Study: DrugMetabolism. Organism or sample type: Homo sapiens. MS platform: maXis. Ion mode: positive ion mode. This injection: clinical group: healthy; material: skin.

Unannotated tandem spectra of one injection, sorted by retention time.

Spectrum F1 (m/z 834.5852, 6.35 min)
81.0243 37
115.0696 46
117.0859 89
157.1177 36
175.1304 100
186.1220 73
215.1434 74
233.1738 49
244.1630 95
273.1829 85
291.2107 37
302.2046 55
331.2246 73
331.7297 45
389.2486 32
447.2908 83
505.3319 43
563.3757 55
621.4125 33
679.4598 64
795.5388 38
804.5634 38

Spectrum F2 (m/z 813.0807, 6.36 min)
99.0737 15
115.0707 11
117.0853 25
175.1301 17
186.1190 16
215.1441 12
233.1746 14
244.1640 12
273.1841 16
302.2056 19
302.7054 10
389.2488 10
447.2925 10
505.3319 18
563.3782 19
621.4136 14
652.5922 15
737.4989 13
795.5485 9
805.0679 9
811.5307 87
813.0844 100

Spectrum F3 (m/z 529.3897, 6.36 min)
79.0585 7
81.0640 6
87.0380 34
99.0745 24
101.0895 19
108.0811 92
115.0699 25
117.0864 100
118.0887 13
137.1020 58
157.1172 17
166.1255 23
175.1309 64
195.1421 8
215.1613 7
232.1668 7
233.1654 8
234.1847 10
309.2241 11
349.2610 6
367.2624 8
483.3578 8

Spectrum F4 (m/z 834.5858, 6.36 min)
99.0750 36
115.0717 38
117.0851 74
157.1001 71
175.1301 59
186.1208 66
215.1429 100
233.1704 74
244.1653 100
273.1867 92
302.2065 54
302.7057 40
331.2325 47
331.7282 41
389.2552 60
447.2925 54
505.3302 47
563.3813 63
621.4136 41
679.4548 43
795.5413 37
804.5741 41

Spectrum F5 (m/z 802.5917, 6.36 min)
99.0747 40
117.0861 73
157.0996 48
157.1176 40
175.1298 71
186.1213 100
215.1430 88
233.1727 46
244.1637 86
273.1854 87
302.2068 60
331.2270 42
389.2525 53
447.2927 59
505.3354 50
563.3773 51
621.4172 42
679.4583 41
737.4997 39
795.5437 29
800.5358 36
801.0355 42

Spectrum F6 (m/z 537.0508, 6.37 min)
81.0245 42
87.0391 31
99.0745 30
108.0815 99
115.0706 25
117.0866 47
137.1008 100
157.0990 25
157.1187 19
166.1246 50
175.1327 54
186.1232 25
195.8005 30
196.1299 30
215.1521 25
224.1678 19
233.1721 26
299.3028 25
389.2531 19
447.3006 19
489.8020 31
534.3665 25

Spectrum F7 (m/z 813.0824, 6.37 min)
117.0866 16
157.0994 8
175.1301 16
186.1210 17
215.1429 12
233.1738 11
244.1652 12
273.1887 11
389.2557 13
447.2956 14
505.3324 15
563.3740 21
564.3759 8
621.4225 18
622.4199 11
652.5901 19
679.4523 19
795.5501 13
796.5526 8
804.5740 11
811.5287 78
813.0826 100

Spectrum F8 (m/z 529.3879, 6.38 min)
79.0575 10
87.0369 19
99.0760 19
101.0915 8
108.0804 91
115.0698 45
117.0866 100
137.1032 38
157.1196 7
159.1336 8
166.1239 22
167.1224 6
175.1293 57
176.1301 6
195.1427 5
204.1507 9
233.1727 22
262.1956 6
291.2156 13
309.2247 5
367.2719 5
484.3550 5

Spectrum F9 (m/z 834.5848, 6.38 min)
81.0252 30
117.0850 56
157.1013 30
175.1313 99
177.1124 35
186.1205 53
206.1369 29
215.1404 54
233.1746 90
243.1570 28
244.1628 64
302.2068 100
331.2147 28
360.2501 40
447.2979 36
505.3368 60
563.3835 72
619.4052 32
621.4195 40
679.4654 57
737.4948 46
795.5399 31

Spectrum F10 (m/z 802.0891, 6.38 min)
99.0751 35
101.0906 25
117.0862 82
157.1004 44
157.1180 32
175.1295 75
186.1211 100
215.1429 89
233.1736 52
244.1644 100
273.1848 73
302.2064 67
331.2271 50
389.2507 36
447.2950 55
505.3344 52
563.3740 49
621.4173 51
679.4592 40
737.5010 48
795.5444 26
800.5370 62

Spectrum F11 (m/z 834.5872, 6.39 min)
101.0904 34
117.0850 77
175.1331 52
186.1195 49
215.1438 100
233.1722 90
244.1649 99
273.1846 59
302.2075 64
302.7101 29
331.2272 63
360.2505 62
389.2447 28
389.2672 35
447.2949 50
505.3334 28
561.3593 34
563.3746 45
621.4140 33
679.4626 26
795.5443 25
804.5672 34

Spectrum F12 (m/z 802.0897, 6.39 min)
99.0740 32
115.0706 29
117.0862 84
157.1012 43
157.1190 33
175.1291 70
186.1216 100
215.1423 97
233.1718 46
244.1641 80
273.1865 80
302.2064 62
331.2251 42
389.2527 39
447.2936 62
505.3333 55
563.3781 67
621.4160 57
679.4626 47
737.4994 41
795.5446 39
800.5360 65

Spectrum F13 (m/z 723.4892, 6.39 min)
103.0701 3
117.0854 5
383.1369 5
439.2028 12
495.2662 25
496.2674 8
551.3263 25
552.3304 9
607.3905 46
608.3958 18
609.3983 4
663.4527 100
664.4575 51
665.4578 11
685.4354 21
686.4376 3

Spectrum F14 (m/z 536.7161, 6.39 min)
87.0387 14
99.0713 16
101.0896 27
108.0802 100
115.0718 23
117.0863 49
137.1015 15
166.1230 23
175.1321 22
186.1208 34
195.1451 15
195.8017 26
206.1348 12
215.1483 31
224.1672 11
233.1683 16
282.2744 16
389.2498 28
447.2944 21
489.8040 20
505.3397 17
533.3740 15

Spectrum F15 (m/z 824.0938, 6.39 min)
99.0759 29
108.0800 23
115.0689 25
117.0865 83
137.1021 59
157.1169 42
166.1265 25
175.1301 92
176.1345 20
204.1506 28
215.1640 21
233.1744 100
262.1961 26
291.2170 47
320.2365 31
349.2583 22
407.3036 19
505.3308 17
820.5729 23
821.5554 17
822.2296 29
822.5648 61

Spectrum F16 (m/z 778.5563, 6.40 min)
87.0373 39
89.0530 31
99.0753 21
108.0791 18
115.0700 34
117.0866 68
133.0801 18
137.1022 38
157.1179 24
166.1238 48
175.1297 100
176.1351 14
204.1514 15
215.1614 13
224.1663 21
233.1726 66
262.1948 15
291.2202 33
337.1047 17
349.2568 16
775.5338 53
776.5443 23

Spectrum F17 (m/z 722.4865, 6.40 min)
108.0782 3
115.0689 3
117.0848 6
133.0800 7
175.1261 3
383.1404 6
439.2075 9
440.2072 5
495.2647 29
496.2745 7
551.3300 30
552.3302 11
607.3894 39
608.3954 15
609.3976 4
663.4553 100
664.4562 45
665.4581 15
685.4373 14
686.4380 7

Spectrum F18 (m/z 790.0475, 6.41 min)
87.0377 17
99.0754 26
101.0904 21
108.0815 54
115.0708 39
117.0859 71
137.1021 56
157.1192 22
159.1348 14
166.1249 43
175.1300 100
195.1483 23
204.1521 44
215.1634 11
233.1728 83
262.1948 42
291.2158 52
320.2372 11
349.2558 12
367.2640 10
425.3109 15
483.3525 15

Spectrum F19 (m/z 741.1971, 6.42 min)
89.0527 12
103.0706 16
133.0797 12
147.0982 18
167.0511 13
239.0913 28
281.0507 15
282.0537 14
299.0605 100
300.0619 22
341.0190 14
355.0699 35
359.0288 37
360.0258 13
415.0391 30
417.0335 13
429.0883 50
430.0917 25
433.3059 13
503.1113 65
504.1061 28
505.1035 18

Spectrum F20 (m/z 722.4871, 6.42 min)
89.0523 4
108.0816 3
117.0863 6
233.1727 4
251.0493 3
383.1395 4
415.2980 5
439.2049 7
495.2657 20
496.2707 9
551.3273 24
552.3352 9
607.3920 30
608.3902 14
609.3994 7
663.4548 100
664.4572 48
665.4620 6
666.4650 5
685.4386 12
686.4404 6
719.4914 5

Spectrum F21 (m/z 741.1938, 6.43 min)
108.0809 18
117.0859 24
133.0818 28
191.1250 28
239.0933 24
262.2551 21
281.0485 25
299.0617 100
300.0604 46
355.0717 20
359.0317 26
416.0417 19
429.0904 26
430.0880 21
431.0812 27
503.1055 83
504.1069 51
506.1065 30
544.5148 23
562.5169 24
724.5693 56
739.5706 24

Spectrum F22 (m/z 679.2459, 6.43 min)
117.0842 5
210.1188 4
294.7288 4
337.1024 39
338.1090 8
357.2676 3
365.1360 100
366.1389 32
367.1470 4
662.6435 6
677.5271 4

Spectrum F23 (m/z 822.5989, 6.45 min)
87.0379 24
99.0748 20
101.0899 30
108.0801 37
115.0691 30
117.0860 93
137.1018 39
157.1185 25
159.1352 12
166.1244 32
175.1304 90
176.1344 14
195.1458 20
204.1505 28
233.1719 100
262.1942 37
291.2166 54
320.2388 12
349.2544 12
407.3032 12
483.3563 12
541.3939 11

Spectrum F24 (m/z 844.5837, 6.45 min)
89.0536 3
99.0755 4
115.0713 3
117.0867 6
131.1002 3
159.1362 4
175.1288 13
233.1722 4
273.1826 4
291.2148 3
373.2103 3
679.4400 5
795.5461 4
840.5681 3
841.0829 4
841.5438 40
841.9113 16
842.0929 7
842.2486 9
842.5402 12
842.6002 9
844.5833 100

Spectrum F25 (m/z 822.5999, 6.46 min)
87.0377 13
99.0746 31
101.0908 23
108.0801 30
115.0707 27
117.0858 81
133.0813 14
137.1025 26
157.1181 32
159.1344 16
166.1242 43
175.1304 84
195.1450 23
204.1516 42
224.1669 15
233.1732 100
262.1934 28
291.2172 36
320.2378 17
349.2634 16
367.2678 11
820.5693 12

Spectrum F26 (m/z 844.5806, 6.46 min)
89.0529 2
117.0847 3
173.1120 2
175.1312 3
195.1435 2
233.1713 3
244.1628 3
263.1813 2
375.9348 3
447.2835 2
563.3760 2
679.4628 2
737.5032 2
834.0817 3
841.5427 14
841.9125 9
842.1083 6
842.2510 5
842.5505 10
842.6749 2
842.9330 2
844.5815 100

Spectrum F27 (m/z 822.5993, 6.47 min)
87.0377 17
99.0746 23
101.0906 34
108.0810 41
115.0696 32
117.0865 87
137.1025 41
157.1188 40
159.1347 10
166.1242 37
175.1298 100
176.1342 15
195.1447 23
204.1508 51
233.1725 97
234.1754 14
262.1941 49
291.2166 72
320.2368 18
349.2584 30
367.2685 14
541.3947 11

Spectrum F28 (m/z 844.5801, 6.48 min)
117.0868 2
133.0850 2
157.0995 2
157.1211 2
175.1292 2
186.1228 2
215.1456 2
244.1667 3
273.1851 1
331.2330 1
365.1284 2
389.2547 2
505.3419 2
737.4893 2
795.5474 2
841.1124 2
841.5440 10
841.9146 4
842.1047 7
842.2479 3
842.5864 6
844.5809 100

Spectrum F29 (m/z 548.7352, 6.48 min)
79.0599 11
87.0382 37
99.0722 16
101.0892 18
108.0801 100
115.0696 33
117.0860 99
118.0873 13
133.0946 9
135.0990 14
137.1059 40
166.1259 17
175.1290 42
176.1326 9
233.1772 11
242.1825 9
292.2215 9
305.1346 9
309.2315 13
337.1100 33
367.2617 19
483.3756 15

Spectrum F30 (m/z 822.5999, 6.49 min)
87.0387 12
99.0742 23
101.0904 21
108.0805 25
115.0704 31
117.0864 66
137.1023 36
157.1180 18
166.1244 24
175.1304 100
195.1464 18
204.1517 42
224.1668 10
233.1724 94
234.1776 12
262.1944 44
291.2154 44
291.7197 9
292.2207 10
320.2345 17
349.2569 15
541.3940 9

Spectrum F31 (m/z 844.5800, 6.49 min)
115.0682 1
117.0853 2
175.1285 1
186.1216 3
233.1696 1
365.1369 1
447.2914 3
499.3437 1
505.3347 2
563.3731 2
621.4144 2
679.4586 1
737.4991 2
834.0832 1
841.0878 1
841.5399 5
841.9128 3
842.1016 5
842.2540 1
842.5992 4
842.9203 1
844.5798 100

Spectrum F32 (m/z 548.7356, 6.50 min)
87.0375 30
99.0766 22
108.0804 98
115.0707 24
117.0863 100
118.0886 7
135.0968 6
137.1029 87
157.1175 28
166.1253 31
175.1292 75
176.1297 7
195.1484 10
204.1537 8
233.1745 39
234.1767 6
291.2156 19
337.1037 9
349.2540 8
367.2728 7
425.3153 12
483.3564 10

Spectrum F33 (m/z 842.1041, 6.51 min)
99.0738 30
117.0851 54
157.0989 22
175.1308 49
185.1118 21
186.1204 41
215.1412 21
233.1736 45
273.1842 21
365.1357 19
389.2526 28
445.2685 22
447.2955 46
505.3355 40
563.3759 36
621.4105 32
679.4648 42
737.4951 25
738.5011 20
795.5407 36
834.0762 25
842.1038 100

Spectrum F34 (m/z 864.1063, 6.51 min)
117.0859 57
157.1174 45
175.1313 100
186.1194 42
206.1364 43
215.1438 48
233.1727 78
244.1631 66
273.1827 36
291.2152 33
302.2089 59
360.7495 41
389.2595 43
447.2903 78
476.3343 34
505.3414 61
563.3801 57
621.4238 48
679.4576 35
833.5951 37
834.0880 41
834.6057 33

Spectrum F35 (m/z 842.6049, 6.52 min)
87.0391 11
117.0865 20
157.1016 13
157.1159 12
175.1289 37
186.1211 13
206.1373 11
233.1722 9
273.1892 12
291.2152 9
302.2022 10
389.2464 9
447.2951 15
505.3388 15
563.3735 10
621.4157 16
679.4656 13
795.5475 9
834.0875 12
834.5933 9
841.0916 19
842.6054 100

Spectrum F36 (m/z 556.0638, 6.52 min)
79.0559 15
81.0243 30
99.0741 18
108.0803 100
115.0715 34
117.0860 71
137.1021 63
157.1020 24
157.1179 15
166.1248 34
175.1303 70
186.1209 15
195.1457 33
195.8005 30
204.1477 15
215.1435 42
224.1672 20
233.1702 62
244.1597 20
389.2481 31
447.2954 36
505.3371 20

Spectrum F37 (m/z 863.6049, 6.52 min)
115.0697 31
117.0863 100
137.1018 27
157.1040 31
175.1288 67
186.1206 57
215.1411 63
233.1713 36
244.1632 63
273.1833 55
302.2059 46
331.2303 27
389.2510 46
447.2933 79
505.3315 43
563.3768 31
621.4189 27
677.4529 30
679.4569 31
737.5003 55
834.0908 54
861.6049 28

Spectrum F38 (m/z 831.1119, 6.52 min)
99.0745 31
115.0700 36
117.0858 65
157.1015 42
157.1172 43
175.1292 59
186.1211 100
215.1425 78
233.1723 33
244.1634 82
273.1855 80
302.2068 69
331.2274 44
389.2556 50
447.2951 58
505.3363 52
563.3787 51
621.4188 48
679.4598 57
737.5026 42
795.5437 34
829.5570 38

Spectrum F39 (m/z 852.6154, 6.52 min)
99.0749 49
101.0922 37
108.0803 25
117.0854 92
137.1008 46
157.1190 23
159.1346 21
166.1243 36
175.1294 91
195.1458 16
204.1504 40
233.1743 87
251.1830 18
262.1940 53
291.2155 100
307.2646 13
309.2255 16
320.2382 32
349.2574 18
425.3046 17
621.4131 13
851.0668 23

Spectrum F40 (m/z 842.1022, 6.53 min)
89.0539 8
99.0752 11
117.0858 21
175.1303 20
186.1213 18
233.1780 9
244.1652 12
273.1878 15
302.2052 11
331.2228 8
389.2527 10
447.2979 8
505.3353 13
563.3779 13
564.3798 8
621.4214 11
737.4985 11
795.5388 12
833.5919 9
834.0915 11
834.5933 10
842.1027 100

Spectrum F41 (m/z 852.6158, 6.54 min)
87.0363 16
101.0881 32
115.0728 17
117.0851 60
133.0809 21
137.1021 44
157.1178 49
166.1269 23
175.1300 100
195.1446 19
204.1521 33
233.1726 97
234.1760 18
262.1911 17
291.1563 18
291.2147 50
320.2426 19
349.2579 30
367.2734 18
483.3429 16
599.4384 17
851.0595 23

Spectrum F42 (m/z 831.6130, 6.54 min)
99.0755 32
117.0864 65
157.1002 33
157.1175 35
175.1300 68
186.1211 75
215.1431 73
233.1745 38
244.1642 72
273.1863 100
302.2081 47
331.2215 30
389.2547 51
447.2943 60
505.3349 52
563.3791 61
621.4214 71
679.4600 51
737.5015 58
795.5428 42
829.5544 33
830.0599 32

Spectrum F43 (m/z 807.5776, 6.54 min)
87.0373 20
89.0526 17
103.0690 16
108.0806 30
115.0682 31
117.0852 82
133.0812 19
137.1014 31
157.1184 43
166.1240 23
175.1304 100
176.1329 22
186.1210 21
215.1464 24
233.1752 54
234.1741 21
234.8375 15
273.1880 15
291.2159 14
447.2969 17
795.5434 14
803.5613 16

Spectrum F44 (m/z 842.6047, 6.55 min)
117.0851 21
157.1190 10
175.1337 16
186.1204 23
215.1492 16
233.1737 20
244.1630 12
291.2173 11
302.2083 10
331.2271 19
389.2571 19
447.2963 19
505.3353 11
563.3768 13
621.4166 19
679.4523 15
737.5063 15
795.5469 17
833.5928 11
839.6194 12
841.1012 12
842.6049 100

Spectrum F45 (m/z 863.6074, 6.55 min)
115.0707 45
117.0856 84
157.0999 50
157.1172 43
175.1281 72
186.1197 74
215.1433 99
233.1756 100
235.1584 43
244.1632 53
273.1847 84
302.2068 77
331.2247 77
360.2533 42
389.2581 63
447.2994 55
505.3348 58
621.4236 58
679.4570 47
737.5105 61
833.5861 43
834.0991 71

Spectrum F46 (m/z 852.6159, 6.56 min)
87.0405 13
99.0741 20
101.0908 25
108.0795 32
115.0697 25
117.0856 68
133.0818 14
137.1031 36
157.1173 30
166.1308 13
175.1297 100
195.1466 20
204.1519 32
233.1708 64
234.1732 15
262.1968 41
271.1952 17
291.2146 44
300.7212 13
329.2479 15
349.2625 17
850.5486 16

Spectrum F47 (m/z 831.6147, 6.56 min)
99.0738 34
101.0909 32
117.0862 66
157.1188 35
175.1296 73
186.1209 100
215.1435 77
233.1735 39
244.1637 83
273.1857 59
302.2063 63
331.2267 41
389.2543 47
447.2957 56
505.3337 54
563.3731 57
621.4205 63
679.4609 61
737.5019 57
795.5401 40
829.5583 34
830.0563 27

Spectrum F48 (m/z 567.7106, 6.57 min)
101.0942 26
108.0788 45
117.0877 51
155.0768 60
156.0709 37
175.0925 26
175.1310 65
193.7695 100
203.0949 62
213.1193 30
213.7820 41
232.1123 36
233.1108 62
261.1322 31
279.2341 22
328.1730 40
329.1752 66
357.2006 27
358.1980 24
386.2333 26
415.2441 40
565.5663 39

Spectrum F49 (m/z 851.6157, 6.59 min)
89.0544 28
99.0751 22
101.0909 38
108.0788 54
115.0697 36
117.0855 99
137.1022 73
147.0968 34
157.1174 18
166.1246 16
175.1280 94
204.1496 21
233.1723 100
262.1908 34
291.2150 43
291.7201 30
309.2254 16
320.2314 26
320.7433 30
349.2748 16
407.3045 22
848.9875 18

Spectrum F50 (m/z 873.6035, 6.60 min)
99.0759 13
101.0859 9
103.0706 12
117.0868 19
131.1024 12
133.0812 17
157.1022 10
161.1214 10
175.1287 15
191.1245 13
305.8715 11
331.2242 9
496.8350 10
563.3715 9
855.5871 8
869.6882 9
870.0677 8
870.1220 10
871.1215 9
871.9902 11
872.0806 10
873.6036 100

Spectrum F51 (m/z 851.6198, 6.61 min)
89.0551 15
99.0746 23
101.0920 21
108.0798 26
115.0719 30
117.0858 48
157.1198 17
159.1323 19
166.1225 26
173.1145 18
175.1297 83
204.1511 45
224.1620 16
231.1604 16
233.1718 100
262.1949 43
271.2009 22
291.2132 17
307.2615 17
349.2586 25
407.3036 14
425.3082 17

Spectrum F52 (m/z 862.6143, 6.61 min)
101.0907 37
108.0807 31
115.0702 38
117.0859 100
157.1193 40
175.1293 36
186.1212 52
215.1451 47
233.1728 82
244.1622 67
272.1729 30
273.1832 74
302.2014 35
331.2306 42
389.2478 31
447.2951 43
505.3354 55
563.3753 36
621.4115 32
737.4990 45
796.5477 40
858.5647 25

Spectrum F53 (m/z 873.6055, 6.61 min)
99.0741 7
108.0766 7
137.1023 7
175.1267 13
187.1027 6
205.1395 7
215.1446 7
233.1825 6
299.0583 5
380.2449 7
505.3534 5
526.3811 6
822.2339 5
822.5643 6
822.8911 5
869.5711 5
870.6268 5
871.1379 17
871.5623 7
871.6229 10
871.6625 6
873.5977 100

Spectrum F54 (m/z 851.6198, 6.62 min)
99.0745 31
101.0890 21
108.0819 52
115.0707 51
117.0852 95
137.1019 54
157.1191 31
159.1339 18
166.1240 43
175.1293 100
176.1304 19
204.1528 54
224.1693 22
233.1738 96
262.1950 58
291.2144 65
320.2328 30
349.2609 31
407.2950 19
483.3463 18
599.4322 22
658.4834 18

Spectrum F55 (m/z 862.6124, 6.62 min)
99.0743 36
101.0896 38
108.0796 49
115.0680 36
117.0868 85
157.0969 43
157.1176 34
175.1297 100
186.1195 62
215.1483 75
233.1722 61
244.1634 64
273.1857 45
302.2044 44
302.7077 42
331.2324 66
360.2464 35
387.2318 74
389.2616 52
445.2770 40
619.4062 44
679.4513 59

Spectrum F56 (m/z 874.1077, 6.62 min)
101.0918 3
117.0865 9
133.0918 4
157.1208 3
175.1305 4
177.1082 3
233.1755 5
235.1535 4
244.1630 4
249.1724 4
273.1829 3
389.2488 5
525.8455 4
621.4193 7
852.5864 4
870.5780 4
871.1272 7
871.6313 10
872.0565 4
872.1356 6
872.5963 55
874.1054 100

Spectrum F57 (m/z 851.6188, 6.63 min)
99.0747 23
101.0882 22
108.0811 41
115.0710 32
117.0858 75
137.1026 29
157.1167 39
166.1231 20
175.1293 100
176.1338 18
195.1479 24
204.1513 60
224.1698 15
233.1739 89
262.1952 58
291.2165 58
291.7139 19
349.2610 27
367.2695 14
425.3110 22
483.3576 17
541.3887 17

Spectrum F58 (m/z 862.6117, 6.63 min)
87.0387 33
99.0731 31
101.0915 41
115.0677 30
117.0849 100
157.1188 47
175.1305 71
185.1138 32
186.1213 60
214.1322 33
215.1434 65
233.1706 42
244.1654 67
273.1855 88
302.2077 54
331.2310 30
389.2516 42
445.2793 33
505.3330 41
563.3722 37
621.4226 37
679.4543 41

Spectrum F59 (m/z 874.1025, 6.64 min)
87.0385 2
117.0888 4
147.0982 3
157.1206 3
244.1647 2
273.1856 2
302.2115 2
303.2282 2
331.2200 2
563.3811 2
738.5060 3
795.5405 3
816.0685 2
870.6183 3
871.1313 10
871.4647 3
871.4948 4
871.5732 5
871.6273 7
872.1290 6
872.5942 38
874.1034 100

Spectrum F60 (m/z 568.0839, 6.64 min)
79.0580 10
97.0590 14
99.0738 31
101.0918 16
108.0806 77
115.0696 16
115.9567 10
117.0864 82
137.1031 52
157.1190 32
166.1250 28
175.1293 70
195.1435 18
206.0847 9
233.1751 43
234.1751 22
311.2525 11
367.2617 10
485.3823 100
486.3863 33
516.8527 10
565.5681 21

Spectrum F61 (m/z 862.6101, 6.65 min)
99.0759 57
101.0916 49
115.0704 61
117.0849 84
157.1177 53
175.1290 100
186.1210 62
215.1429 74
233.1722 70
244.1630 84
272.1767 39
273.1844 67
302.2048 66
331.2296 56
389.2524 37
447.2941 40
505.3410 46
563.3802 43
621.4189 48
679.4570 35
737.5002 53
859.0809 42

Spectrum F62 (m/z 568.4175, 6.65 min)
79.0575 7
87.0371 43
101.0892 17
108.0792 100
115.0654 8
117.0861 64
118.0875 10
137.1024 29
157.1197 10
166.1230 15
175.1312 57
176.1308 11
195.1494 5
204.1571 13
215.1650 6
233.1739 30
234.1765 13
483.3526 13
485.3787 71
486.3826 27
487.3804 11
566.5572 6

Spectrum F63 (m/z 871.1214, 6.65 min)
101.0916 58
133.0834 45
175.1277 21
186.1226 26
195.1549 20
215.1430 43
227.1967 22
233.1607 20
302.2040 28
313.1982 34
355.0627 22
365.1310 20
389.2535 37
505.3336 22
561.3834 24
621.4235 23
679.4489 30
737.5047 20
795.5355 40
853.5952 22
869.5786 35
871.1256 100
